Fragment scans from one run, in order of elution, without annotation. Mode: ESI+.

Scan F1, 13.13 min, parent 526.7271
498.6866[9] / 352.8136[9] / 294.8824[9] / 208.9183[21] / 191.8987[19] / 190.9021[100] /
188.8297[9] / 184.8887[13] / 158.9604[9] / 117.9600[9]

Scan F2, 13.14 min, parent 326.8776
285.1075[25] / 281.9055[30] / 263.8911[28] / 261.8958[100] / 243.8883[26] / 233.9004[30] /
229.0542[23] / 220.8680[18] / 158.9633[26] / 90.9740[19]

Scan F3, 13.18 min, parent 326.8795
284.9158[42] / 279.9059[53] / 271.0981[34] / 261.8961[100] / 251.9133[31] / 238.8829[30] /
233.8994[49] / 192.8734[38] / 158.9664[50] / 90.9766[31]

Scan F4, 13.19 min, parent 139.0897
139.0860[100] / 126.0130[55] / 124.0956[33] / 118.9604[38] / 111.0897[100] / 110.0734[53] /
109.9120[33] / 98.0633[50] / 96.0378[45]

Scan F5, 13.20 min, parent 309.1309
309.1342[100] / 267.0607[11] / 262.8375[12] / 258.0006[12] / 158.9666[19] / 142.9359[12] /
142.9024[13] / 138.9079[12] / 97.1012[12] / 80.9482[15]

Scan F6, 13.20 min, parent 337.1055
337.1031[100] / 335.1992[10] / 334.0536[13] / 333.9929[15] / 317.9114[12] / 301.2841[14] /
295.1589[10] / 280.8567[11] / 199.9890[12] / 158.9637[19]

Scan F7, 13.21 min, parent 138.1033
138.1041[100] / 116.9746[14] / 116.0310[6] / 94.9428[6] / 94.8989[4]

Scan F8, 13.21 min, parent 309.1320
309.1311[100] / 269.0403[9] / 241.8907[10] / 206.0604[15] / 191.0782[9] / 157.1440[13] /
140.0830[12] / 116.9713[9] / 82.9464[8] / 80.9162[12]

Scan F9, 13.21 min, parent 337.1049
337.1034[100] / 334.8955[8] / 315.2368[5] / 308.0740[5] / 288.8790[5] / 248.1745[8] /
218.9420[5] / 198.9633[5] / 170.0896[6] / 139.1096[7]

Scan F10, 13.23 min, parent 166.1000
166.1010[100] / 149.0716[9] / 148.0851[24] / 126.1031[6] / 126.0721[12] / 125.0822[22] /
124.0880[22] / 123.0852[7] / 122.0816[8] / 106.0398[11]

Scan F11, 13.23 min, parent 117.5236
94.9383[32] / 76.9310[100]

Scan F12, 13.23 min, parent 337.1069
306.8741[69] / 290.8959[56] / 270.8526[78] / 230.8716[56] / 221.1152[84] / 198.8633[100] /
191.9014[66] / 189.1418[69] / 178.8697[59] / 168.0740[75]

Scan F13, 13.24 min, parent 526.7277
523.8981[10] / 362.8185[7] / 362.1347[10] / 208.9134[46] / 191.9028[9] / 190.9024[100] /
182.8957[7] / 161.0627[8] / 90.9772[8] / 80.9471[8]

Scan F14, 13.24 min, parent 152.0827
152.0848[100] / 136.0720[10] / 135.0598[10] / 123.0873[12] / 122.0808[12] / 121.0789[14] /
111.0658[10] / 110.0788[9] / 83.0595[9] / 82.9458[41]

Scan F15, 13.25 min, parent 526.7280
525.1921[11] / 269.1509[9] / 208.9132[35] / 191.8983[10] / 190.9056[100] / 188.9156[15] /
186.0408[9] / 158.9656[10] / 140.0676[9] / 80.9463[9]

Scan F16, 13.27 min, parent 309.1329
309.1309[100] / 307.1683[8] / 288.8573[7] / 262.1235[9] / 201.1188[7] / 192.0793[7] /
184.8892[5] / 112.0224[7] / 90.9779[9] / 82.9461[20]

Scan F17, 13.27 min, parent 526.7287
524.2811[12] / 483.0345[14] / 208.9122[26] / 191.9057[27] / 191.0818[17] / 190.9032[100] /
184.8911[17] / 182.8976[13] / 153.0750[11] / 80.9506[12]

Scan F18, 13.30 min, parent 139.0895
139.0914[100] / 137.1418[22] / 123.0571[11] / 118.9697[10] / 116.9681[28] / 115.9676[11] /
97.0805[9] / 95.0617[11] / 83.0858[14] / 82.0670[16]

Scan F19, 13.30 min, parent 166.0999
166.0993[100] / 150.0980[6] / 149.0897[11] / 149.0762[7] / 148.0838[11] / 138.1111[10] /
125.0825[14] / 124.0951[11] / 124.0775[6] / 84.0423[10]

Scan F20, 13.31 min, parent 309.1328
309.1373[100] / 307.1439[12] / 270.1152[10] / 263.0471[9] / 247.1045[13] / 202.8971[7] /
184.8912[7] / 171.0943[11] / 139.0794[12] / 90.9788[12]

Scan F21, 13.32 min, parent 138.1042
138.1027[100] / 135.9715[14] / 123.0549[11] / 120.0410[20] / 119.9581[5] / 116.9734[23] /
98.0593[11] / 97.0757[7]

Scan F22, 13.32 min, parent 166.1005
166.0974[100] / 155.0821[7] / 150.0929[7] / 149.0848[10] / 149.0662[10] / 125.0841[21] /
124.0863[42] / 123.0976[17] / 107.0530[12] / 89.9255[13]

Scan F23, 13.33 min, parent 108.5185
98.0075[100] / 97.0131[73]

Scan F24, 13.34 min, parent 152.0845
152.0845[100] / 124.0851[11] / 111.0902[5] / 111.0643[11] / 109.0761[9]

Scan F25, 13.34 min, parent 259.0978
259.0998[100] / 254.9053[6] / 244.0764[7] / 243.0685[10] / 229.0546[32] / 217.0502[13] /
205.0515[19] / 201.0554[11] / 189.1428[6] / 90.9770[23]

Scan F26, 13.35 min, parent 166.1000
166.1003[100] / 164.1187[15] / 150.0894[16] / 149.0835[18] / 148.0846[22] / 125.0861[29] /
124.0923[86] / 123.0993[16] / 111.0539[20] / 83.0593[35]

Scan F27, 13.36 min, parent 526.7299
524.9634[6] / 464.7203[7] / 317.0352[7] / 219.1142[8] / 208.9168[36] / 192.9005[13] /
191.9057[11] / 190.9037[100] / 158.9700[8] / 80.9543[7]

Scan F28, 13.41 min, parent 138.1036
138.1046[100] / 111.0935[6] / 98.0743[11] / 96.8946[4] / 96.0805[10] / 80.9489[11]

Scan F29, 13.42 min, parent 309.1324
309.1332[100] / 303.1071[6] / 254.2534[7] / 250.9969[8] / 250.1261[8] / 248.0838[9] /
237.0586[8] / 138.9109[13] / 82.9454[10] / 80.9501[24]

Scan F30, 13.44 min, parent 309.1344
309.1305[100] / 307.1210[13] / 265.0953[9] / 251.0657[9] / 250.9088[11] / 249.1847[14] /
245.0737[13] / 190.9003[9] / 177.0555[11] / 140.8997[10]

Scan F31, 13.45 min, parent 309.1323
307.1419[88] / 291.1617[92] / 290.8574[88] / 265.8344[77] / 261.8939[100] / 254.7975[62] /
247.9028[88] / 190.9022[62] / 82.9370[62]

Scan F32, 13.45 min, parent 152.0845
152.0829[100] / 136.1013[7] / 133.0742[9] / 128.0742[6] / 124.0884[9] / 111.0869[10] /
111.0596[7] / 110.0628[15] / 107.0846[6] / 82.9461[11]

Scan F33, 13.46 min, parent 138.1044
138.1046[100] / 116.9724[5] / 96.9367[6] / 96.0625[5] / 95.0618[3]

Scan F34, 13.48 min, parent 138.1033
138.1072[100] / 133.9825[21] / 121.0757[7] / 120.0832[17] / 119.9581[9] / 95.0612[15]

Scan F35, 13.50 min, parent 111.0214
111.0205[29] / 109.0206[26] / 107.0141[12] / 106.0157[50] / 100.0123[13] / 99.0868[6] /
98.0064[11] / 97.0098[100] / 96.9865[6] / 88.0041[68]

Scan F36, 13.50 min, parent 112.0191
110.0173[5] / 109.0155[6] / 107.0132[12] / 106.0156[73] / 100.0118[6] / 99.0046[6] /
98.0086[38] / 97.0100[100] / 89.0059[7] / 88.0078[28]

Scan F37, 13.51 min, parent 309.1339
309.1294[100] / 307.1843[9] / 307.1281[8] / 267.0867[11] / 209.1019[9] / 182.9894[8] /
159.9695[8] / 156.0968[8] / 90.9769[9] / 80.9483[11]

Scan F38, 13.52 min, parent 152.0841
134.0720[100] / 133.9307[88] / 125.0817[100] / 124.0887[96] / 110.0726[46] / 83.0596[96]

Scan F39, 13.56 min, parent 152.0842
136.0953[75] / 136.0773[53] / 133.9312[100] / 133.0777[50] / 124.0885[53] / 122.0814[92]

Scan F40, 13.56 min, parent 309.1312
309.1328[100] / 307.1531[12] / 288.9893[11] / 263.1118[9] / 242.9171[9] / 180.0923[8] /
166.1687[12] / 107.9676[16] / 102.0541[10] / 80.9463[9]

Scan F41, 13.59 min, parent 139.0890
139.0862[100] / 121.0655[16] / 116.9739[32] / 111.0550[20] / 99.0953[17] / 99.0567[12] /
98.0752[34] / 97.0762[22] / 95.0849[22]

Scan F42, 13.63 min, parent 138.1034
138.1052[100] / 123.0807[9] / 121.0758[9] / 116.9755[5] / 115.9640[8] / 80.9506[16]

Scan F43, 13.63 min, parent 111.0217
111.0198[45] / 109.0199[11] / 107.0140[19] / 106.0168[75] / 100.0135[13] / 97.0690[11] /
97.0110[100] / 93.0451[13] / 88.0043[33] / 87.9862[8]

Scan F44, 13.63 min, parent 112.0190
112.0187[13] / 110.0172[21] / 109.0212[14] / 107.0131[35] / 106.0167[73] / 101.0110[10] /
98.0096[40] / 97.0115[100] / 88.0041[25] / 79.9978[13]

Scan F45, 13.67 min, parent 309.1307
309.1337[100] / 293.2020[9] / 252.9689[9] / 240.9388[7] / 162.9099[8] / 140.9052[10] /
139.1004[7] / 107.9666[15] / 100.0745[7] / 80.9478[13]

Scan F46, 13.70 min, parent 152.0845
152.0855[100] / 136.1011[19] / 135.0471[23] / 134.0723[33] / 125.0680[21] / 122.0847[16] /
111.0692[17] / 110.0695[19] / 82.9495[35] / 81.0233[19]

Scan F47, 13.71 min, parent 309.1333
309.1328[100] / 307.1382[12] / 214.1377[11] / 211.1290[10] / 190.9043[10] / 170.9731[11] /
158.9727[12] / 123.9474[16] / 90.9788[12] / 82.9463[11]

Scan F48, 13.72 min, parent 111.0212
111.0223[11] / 109.0163[26] / 107.0164[15] / 106.0129[56] / 100.0133[14] / 97.0119[91] /
96.0082[18] / 89.0062[14] / 88.0049[100] / 78.9997[28]

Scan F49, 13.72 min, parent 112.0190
110.0163[17] / 109.0187[22] / 107.0125[26] / 106.0171[64] / 100.0118[9] / 98.0074[48] /
97.0102[100] / 89.0017[13] / 88.0035[23] / 78.9985[9]

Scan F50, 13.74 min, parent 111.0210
111.0200[15] / 109.0170[32] / 107.0158[27] / 106.0165[100] / 101.0065[17] / 98.0080[16] /
97.0081[79] / 93.0467[20] / 89.0026[18] / 88.0044[48]

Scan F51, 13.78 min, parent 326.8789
325.1527[11] / 281.8956[22] / 279.9077[32] / 271.0930[16] / 261.8977[41] / 239.0770[11] /
233.9037[39] / 158.9645[100] / 130.9417[13] / 90.9745[70]

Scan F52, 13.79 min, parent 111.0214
111.0207[33] / 109.0129[10] / 106.0160[100] / 98.0097[15] / 97.0095[89] / 89.0029[11] /
88.0029[21] / 79.0013[18]

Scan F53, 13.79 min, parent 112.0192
109.0202[9] / 108.0119[10] / 107.0129[19] / 106.0159[80] / 101.0120[9] / 98.0106[43] /
97.0092[100] / 91.0101[7] / 88.0063[10] / 79.9967[9]

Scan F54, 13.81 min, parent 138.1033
138.1050[100] / 134.9518[4] / 127.0304[7] / 122.0596[6] / 120.0854[8] / 116.9713[9] /
110.0739[8] / 80.9487[5] / 75.9443[8]

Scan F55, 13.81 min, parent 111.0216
111.0232[26] / 109.0234[8] / 107.0219[16] / 106.0358[12] / 106.0153[50] / 98.0087[21] /
97.0106[100] / 89.9995[8] / 89.0024[12] / 88.0056[32]

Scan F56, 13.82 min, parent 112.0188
110.0177[15] / 109.0201[21] / 107.0134[34] / 106.0153[65] / 101.0136[10] / 100.0074[10] /
98.0104[32] / 97.0101[100] / 89.0041[23] / 88.0056[44]

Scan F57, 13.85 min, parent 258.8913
229.0477[79] / 226.0645[34] / 217.0822[42] / 217.0580[42] / 193.0381[25] / 191.1078[32] /
187.0419[27] / 174.0968[25] / 172.0765[40] / 90.9729[100]

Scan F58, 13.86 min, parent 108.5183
108.5170[65] / 99.5163[100] / 98.9428[68]

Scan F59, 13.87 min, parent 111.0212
111.0207[39] / 109.0186[7] / 107.0137[12] / 106.0155[100] / 100.0150[27] / 98.0130[10] /
97.0100[85] / 89.0018[19] / 88.0036[31]

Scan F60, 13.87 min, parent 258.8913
243.0663[28] / 234.0490[15] / 230.9191[16] / 229.0518[48] / 205.0545[33] / 200.8566[12] /
200.0424[12] / 175.0254[12] / 90.9771[100] / 80.9475[14]

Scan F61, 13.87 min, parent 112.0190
112.0186[16] / 109.0225[25] / 107.0125[32] / 106.0145[72] / 100.0134[25] / 98.0079[37] /
97.0118[100] / 89.0033[9] / 88.0064[25] / 83.9960[9]

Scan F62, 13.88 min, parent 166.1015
166.1021[100] / 153.0155[11] / 149.0800[5] / 148.0847[5] / 137.1036[11] / 124.0888[54] /
123.0944[9] / 109.0800[6] / 99.0763[6] / 83.0650[6]

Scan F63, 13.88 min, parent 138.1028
138.1039[100] / 119.0641[4] / 116.9756[5] / 97.0772[12] / 80.9470[10]

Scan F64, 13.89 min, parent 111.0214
111.0229[19] / 109.0201[15] / 107.0148[11] / 106.0147[41] / 100.0191[29] / 99.9328[13] /
97.0102[100] / 91.0083[10] / 89.0045[17] / 88.0053[27]

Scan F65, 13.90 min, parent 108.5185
107.0173[100] / 78.9976[56]

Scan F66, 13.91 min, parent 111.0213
109.0195[22] / 108.0133[8] / 107.0166[14] / 106.0152[49] / 102.9599[9] / 100.0125[16] /
98.0104[11] / 97.0116[100] / 88.0050[30] / 83.9963[9]

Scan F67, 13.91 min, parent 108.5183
106.0176[100] / 83.0594[83] / 80.9406[100]

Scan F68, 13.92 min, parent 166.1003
166.0974[100] / 149.0802[39] / 148.0867[13] / 135.9795[10] / 125.0858[27] / 124.0832[23] /
123.0968[29] / 122.0703[14] / 107.0473[12] / 83.0522[11]

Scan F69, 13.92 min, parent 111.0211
111.0180[24] / 109.0205[16] / 107.0110[15] / 106.0161[27] / 100.1159[12] / 98.0077[36] /
97.0105[100] / 88.0043[21] / 87.9861[13] / 79.0021[11]

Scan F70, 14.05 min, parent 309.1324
309.1327[100] / 307.1537[7] / 280.8898[9] / 268.3081[7] / 205.0416[9] / 190.9095[12] /
158.9682[21] / 107.9614[10] / 90.9800[11] / 80.9490[17]

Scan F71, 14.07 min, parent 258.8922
243.0694[21] / 229.0589[32] / 226.0612[20] / 213.1094[20] / 202.0924[27] / 161.0559[21] /
150.0133[20] / 144.0832[21] / 90.9755[100] / 80.9491[30]

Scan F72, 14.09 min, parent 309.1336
309.1299[100] / 307.1892[8] / 288.8702[9] / 288.8495[9] / 262.8666[7] / 240.9004[8] /
140.9057[12] / 90.9769[8] / 82.9446[7] / 80.9495[14]

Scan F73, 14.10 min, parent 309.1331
309.1303[100] / 270.1107[10] / 262.8651[7] / 238.8980[8] / 236.0182[7] / 172.9771[7] /
140.9714[7] / 140.9031[8] / 107.9695[9] / 90.9774[17]

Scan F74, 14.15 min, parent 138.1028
138.1046[100] / 121.0694[4] / 110.0696[3] / 106.9478[4] / 83.0600[4] / 80.9477[7]

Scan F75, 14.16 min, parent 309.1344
309.1328[100] / 307.1598[15] / 287.9007[7] / 268.3049[12] / 256.8979[11] / 218.9028[7] /
211.0994[8] / 169.0754[8] / 90.9782[7] / 82.9434[13]

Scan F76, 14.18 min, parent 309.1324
309.1336[100] / 282.8315[12] / 240.9692[9] / 199.0955[9] / 189.0686[11] / 177.1123[11] /
140.9019[20] / 130.0360[9] / 91.9797[13] / 82.9435[20]

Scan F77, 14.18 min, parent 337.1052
337.1056[100] / 270.8850[7] / 268.8331[7] / 222.8777[7] / 209.0178[6] / 203.0884[9] /
201.0151[8] / 191.9051[6] / 158.9657[7] / 107.9663[7]

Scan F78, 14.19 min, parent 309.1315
309.1312[100] / 281.8806[9] / 262.0236[8] / 251.0716[10] / 250.1649[6] / 140.9706[13] /
135.0905[7] / 98.8563[6] / 95.0848[8] / 82.9433[10]

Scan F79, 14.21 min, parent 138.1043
138.1051[100] / 126.9701[9] / 116.9752[5] / 111.0884[6] / 98.0721[6] / 80.9467[7]

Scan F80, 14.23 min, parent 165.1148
163.0184[27] / 149.0670[33] / 148.0918[29] / 127.9757[36] / 124.0893[100] / 123.0804[19] /
120.9666[13] / 96.9257[34] / 94.0299[25] / 83.0634[29]

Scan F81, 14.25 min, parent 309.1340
309.1314[100] / 307.1541[6] / 294.1000[6] / 267.2761[6] / 130.0404[6] / 125.1189[6] /
107.0865[9] / 104.9872[6] / 90.9768[7] / 82.9456[14]

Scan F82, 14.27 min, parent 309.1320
309.1329[100] / 307.1950[12] / 307.1154[10] / 294.1315[10] / 268.2956[9] / 262.8866[10] /
233.9813[9] / 207.1084[9] / 175.0368[11] / 140.9096[11]

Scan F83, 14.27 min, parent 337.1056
337.1079[100] / 325.7572[13] / 324.2497[22] / 190.9059[19] / 185.8909[12] / 184.8866[20] /
184.0897[12] / 158.9631[21] / 140.0733[12] / 125.1330[11]

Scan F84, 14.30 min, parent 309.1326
309.1329[100] / 307.2247[7] / 268.3025[9] / 263.0410[10] / 240.8981[7] / 175.9580[7] /
140.9020[14] / 140.0706[6] / 90.9806[8] / 90.9686[6]

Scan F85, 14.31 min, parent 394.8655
228.9766[13] / 227.1282[11] / 226.9547[100] / 197.0149[11] / 190.9721[15] / 190.9027[13] /
158.9643[46] / 150.9307[11] / 90.9780[32] / 80.9476[15]

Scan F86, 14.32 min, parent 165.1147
165.1162[100] / 155.2014[14] / 151.0790[10] / 148.0845[14] / 147.0930[21] / 138.1065[12] /
125.0738[10] / 124.0898[47] / 119.9761[11] / 83.0579[8]

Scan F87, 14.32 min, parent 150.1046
150.1082[100] / 133.9316[17] / 123.0966[16] / 109.0699[17]

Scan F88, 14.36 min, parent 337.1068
337.1077[100] / 270.1234[12] / 218.9224[12] / 212.2573[10] / 209.0301[10] / 208.1480[14] /
197.0508[11] / 190.9035[11] / 168.1417[10] / 90.9810[11]

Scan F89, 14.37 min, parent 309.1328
309.1317[100] / 307.1915[9] / 250.1122[9] / 240.9757[11] / 239.9852[12] / 223.0161[15] /
184.2151[10] / 140.9058[9] / 135.0954[11] / 82.9427[8]

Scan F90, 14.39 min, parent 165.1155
165.1137[100] / 149.0675[9] / 148.0780[10] / 125.0773[21] / 124.0845[13] / 122.0744[7] /
117.9628[7] / 96.0829[7] / 82.0632[7] / 80.9483[20]

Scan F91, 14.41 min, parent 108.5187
108.9071[20] / 108.8810[21] / 108.8443[21] / 108.0825[100]

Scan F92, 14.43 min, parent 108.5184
108.5177[100] / 101.0134[35]

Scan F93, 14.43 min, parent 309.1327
309.1330[100] / 307.1310[13] / 240.9093[18] / 205.1092[9] / 199.1244[9] / 184.8836[10] /
175.0986[8] / 90.9779[20] / 82.9439[10] / 80.9468[17]

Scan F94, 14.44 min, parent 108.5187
106.0191[100] / 98.9501[60] / 97.0097[87]

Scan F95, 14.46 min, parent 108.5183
99.5119[100] / 92.0520[53]

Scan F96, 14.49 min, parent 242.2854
242.2882[100] / 225.1468[14] / 203.1524[12] / 201.1033[11] / 201.0559[11] / 175.0365[12] /
173.0532[9] / 161.9736[9] / 158.9644[9] / 99.1171[9]

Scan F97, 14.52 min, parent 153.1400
153.1402[100] / 136.1149[6] / 136.0492[7] / 135.0525[6] / 133.9305[7] / 124.0822[13] /
116.9742[9] / 112.0787[12] / 111.0653[7] / 110.0744[18]

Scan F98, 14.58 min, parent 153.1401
153.1405[100] / 137.0954[3] / 126.0697[5] / 124.0952[5] / 113.0722[3] / 112.0870[4] /
99.0560[4] / 97.0753[4] / 95.0612[4] / 94.0498[3]

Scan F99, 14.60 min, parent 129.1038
129.1030[100] / 121.9566[5] / 119.9722[3] / 88.0777[4] / 87.0935[8]

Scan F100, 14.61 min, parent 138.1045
138.1033[100] / 127.1690[2] / 97.0752[3] / 95.0623[2] / 82.0675[2]

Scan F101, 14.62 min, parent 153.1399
153.1409[100] / 142.0414[5] / 135.0863[6] / 134.0735[7] / 124.1011[7] / 114.0694[6] /
113.1135[8] / 111.0731[9] / 110.0730[9] / 88.0036[6]

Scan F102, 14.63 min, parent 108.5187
106.0175[62] / 98.9472[68] / 98.0728[23] / 97.0039[70] / 96.0146[100]

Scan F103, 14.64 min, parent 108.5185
107.0169[11] / 106.0157[23] / 100.0066[8] / 98.0140[100] / 97.9750[15] / 97.0102[18] /
95.0745[6] / 94.0138[8] / 89.0099[18] / 84.0037[4]

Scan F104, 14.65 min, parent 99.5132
98.0080[21] / 97.9888[10] / 97.0988[4] / 97.0113[100] / 92.9484[4] / 89.9532[3] /
89.0060[5] / 88.0045[30] / 79.9962[4] / 78.9978[10]

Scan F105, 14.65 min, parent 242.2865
242.2865[100] / 233.9112[4] / 231.9343[5] / 211.0812[7] / 204.0056[5] / 201.8909[4] /
189.0568[8] / 173.0565[7] / 131.0452[4] / 85.1053[11]

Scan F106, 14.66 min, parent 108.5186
106.0170[14] / 100.0115[4] / 98.0139[100] / 97.0120[17] / 96.0106[42] / 95.0142[5] /
94.0115[5] / 87.0050[46] / 86.0067[5] / 79.0246[4]

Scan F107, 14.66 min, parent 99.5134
98.0087[15] / 97.0109[100] / 96.0108[5] / 92.9490[5] / 88.0045[29] / 87.0067[7] /
79.0002[3] / 74.9382[3]

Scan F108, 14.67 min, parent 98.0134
98.0137[76] / 96.0090[34] / 95.0145[11] / 92.9453[9] / 90.9451[12] / 88.0054[100] /
87.0025[13] / 78.9985[17] / 78.0013[13] / 74.9358[12]

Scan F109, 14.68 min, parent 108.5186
105.0166[10] / 99.0151[14] / 98.0145[100] / 97.0154[10] / 96.0107[78] / 95.0119[11] /
91.0829[8] / 87.0052[96] / 86.0104[13] / 77.9996[9]

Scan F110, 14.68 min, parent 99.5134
98.0084[18] / 97.0107[100] / 96.0106[34] / 95.0342[4] / 90.9476[5] / 89.0056[7] /
88.0245[6] / 88.0045[46] / 87.0020[11] / 79.0027[6]

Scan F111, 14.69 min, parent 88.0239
77.9995[100] / 76.9311[55]

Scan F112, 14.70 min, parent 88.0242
88.0237[16] / 86.0074[100] / 84.9935[31] / 77.9980[20]

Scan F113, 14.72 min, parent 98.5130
97.0065[8] / 96.9819[4] / 96.0103[80] / 88.9513[3] / 88.0243[4] / 88.0056[4] /
87.0322[3] / 87.0049[100] / 86.0093[6] / 79.0015[3]

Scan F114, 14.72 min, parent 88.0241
86.0063[100] / 78.0001[31]

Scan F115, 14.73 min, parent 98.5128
97.0111[9] / 96.0103[98] / 90.9494[6] / 88.9541[4] / 87.0962[3] / 87.0047[100] /
86.0077[4]

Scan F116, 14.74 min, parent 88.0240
86.0072[100] / 77.9971[12] / 77.0001[14]

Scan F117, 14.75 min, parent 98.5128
96.0097[100] / 95.0122[7] / 90.9467[6] / 87.0049[94] / 86.0080[5] / 77.9998[4]

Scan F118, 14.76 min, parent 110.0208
110.0206[13] / 106.0159[4] / 105.0162[8] / 99.0139[21] / 98.0147[5] / 97.0106[7] /
96.0101[93] / 87.0051[100] / 86.0072[7] / 77.9995[8]

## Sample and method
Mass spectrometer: maXis 4G
Run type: blank
Dataset: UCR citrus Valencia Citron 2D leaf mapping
